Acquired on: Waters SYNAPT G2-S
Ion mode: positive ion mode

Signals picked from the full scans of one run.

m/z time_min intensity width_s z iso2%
243.210 0.45 3.0e3 11 - -
257.225 0.45 2.9e3 12 - -
521.419 0.45 2.6e3 17 - -
299.272 0.45 1.9e3 12 - -
413.376 0.45 1.8e3 13 - -
371.716 0.45 1.7e3 8 2 -
229.195 0.45 1.6e3 10 - -
193.089 0.45 1.6e3 17 - -
513.395 0.45 1.4e3 11 - -
411.360 0.45 1.3e3 9 - -
583.385 0.45 1.3e3 13 - -
503.147 0.45 1.2e3 14 - -
369.193 0.45 1.2e3 18 - -
313.287 0.45 1.2e3 8 - -
601.517 0.45 1.1e3 16 - -
283.241 0.45 1.0e3 11 - -
71.086 0.45 9.7e2 13 - -
325.287 0.45 9.1e2 10 - -
575.501 0.45 7.6e2 17 - -
537.393 0.47 7.4e5 14 1 9
515.411 0.47 3.2e5 13 1 10
143.016 0.47 1.4e4 13 1 5
534.384 0.47 8.2e3 11 2 -
560.468 0.47 5.7e3 13 1 -
383.366 0.47 4.8e3 12 1 -
569.363 0.47 4.7e3 27 1 -
554.421 0.47 2.8e3 12 1 -
400.147 0.47 2.8e3 14 - -
649.463 0.47 2.8e3 16 - -
277.182 0.47 2.1e3 15 - -
161.026 0.47 1.8e3 13 - -
614.339 0.47 1.7e3 14 - -
315.304 0.47 1.6e3 11 - -
536.381 0.47 1.4e3 14 - -
577.335 0.47 1.3e3 17 - -
551.349 0.47 1.2e3 15 - -
597.464 0.47 9.9e2 15 - -
301.218 0.47 9.3e2 12 - -
121.101 0.47 9.0e2 16 - -
327.304 0.47 8.0e2 9 - -
655.363 0.47 7.2e2 10 - -
329.213 0.48 5.8e4 13 1 5
385.171 0.48 2.5e4 14 1 8
647.456 0.48 1.9e4 20 - -
599.363 0.48 1.2e4 14 1 13
347.224 0.48 8.6e3 13 1 -
556.437 0.48 6.1e3 14 1 -
216.984 0.48 3.9e3 14 - -
599.481 0.48 1.6e3 11 1 -
576.403 0.48 1.4e3 17 - -
750.406 0.48 1.0e3 16 - -
275.273 0.48 9.8e2 9 - -
516.455 0.48 8.6e2 8 - -
558.452 0.52 2.8e3 12 1 -
572.432 0.52 1.7e3 14 - -
632.337 0.52 1.6e3 16 - -
328.204 0.52 1.2e3 15 - -
85.101 0.52 1.0e3 12 - -
546.454 0.52 1.0e3 7 - -
514.401 0.52 8.5e2 10 - -
595.448 0.52 5.1e2 7 - -
578.418 0.54 9.4e2 9 - -
667.350 0.54 9.3e2 15 - -
537.459 0.54 9.0e2 11 - -
729.320 0.54 8.4e2 14 - -
581.435 0.54 7.2e2 9 - -
537.334 0.54 6.0e2 8 - -
567.383 0.54 5.7e2 22 - -
553.367 0.55 2.4e5 20 1 17
648.460 0.55 8.2e3 22 - -
551.409 0.55 2.1e3 17 1 -
537.487 0.55 1.6e3 19 - -
594.415 0.55 1.4e3 15 - -
610.390 0.55 9.1e2 11 - -
186.923 0.55 5.6e2 6 - -
305.156 0.55 4.9e2 8 - -
557.444 0.57 1.7e3 9 - -
268.910 0.57 1.1e3 18 - -
577.402 0.57 9.1e2 7 - -
592.378 0.57 7.3e2 17 - -
191.128 0.57 6.7e2 12 - -
453.208 0.57 5.0e2 19 - -
135.079 0.59 6.4e2 10 - -
587.340 0.59 6.3e2 8 - -
150.026 0.59 5.3e2 11 - -
371.227 0.59 5.2e2 11 - -
146.002 0.60 4.3e2 6 - -
650.465 0.64 4.4e2 8 - -
585.340 0.67 1.2e3 21 - -
557.375 0.67 8.8e2 10 - -
183.161 0.67 6.9e2 11 - -
322.179 0.67 5.1e2 13 - -
142.098 0.67 4.9e2 7 - -
818.356 0.67 4.3e2 16 - -
391.283 0.69 5.1e2 6 - -
246.861 0.69 4.6e2 8 - -
251.162 0.71 4.9e2 5 - -
476.305 0.72 7.1e2 9 - -
509.454 0.72 5.0e2 14 - -
451.170 0.74 4.2e2 13 - -
312.325 0.74 3.6e2 8 - -
317.105 0.76 4.2e2 14 - -
415.269 0.76 3.2e2 7 - -
166.958 0.78 1.2e3 24 - -
209.190 0.78 4.6e2 12 - -
83.086 0.78 3.8e2 12 - -
613.056 0.79 5.4e2 10 - -
270.279 0.79 4.9e2 15 - -
125.964 0.79 4.5e2 15 - -
359.241 0.79 4.3e2 14 - -
96.938 0.83 5.1e2 7 - -
173.930 0.83 4.9e2 18 - -
247.166 0.83 4.4e2 9 - -
565.515 0.85 4.6e2 10 - -
126.067 0.85 4.3e2 16 - -
171.100 0.88 5.9e2 14 - -
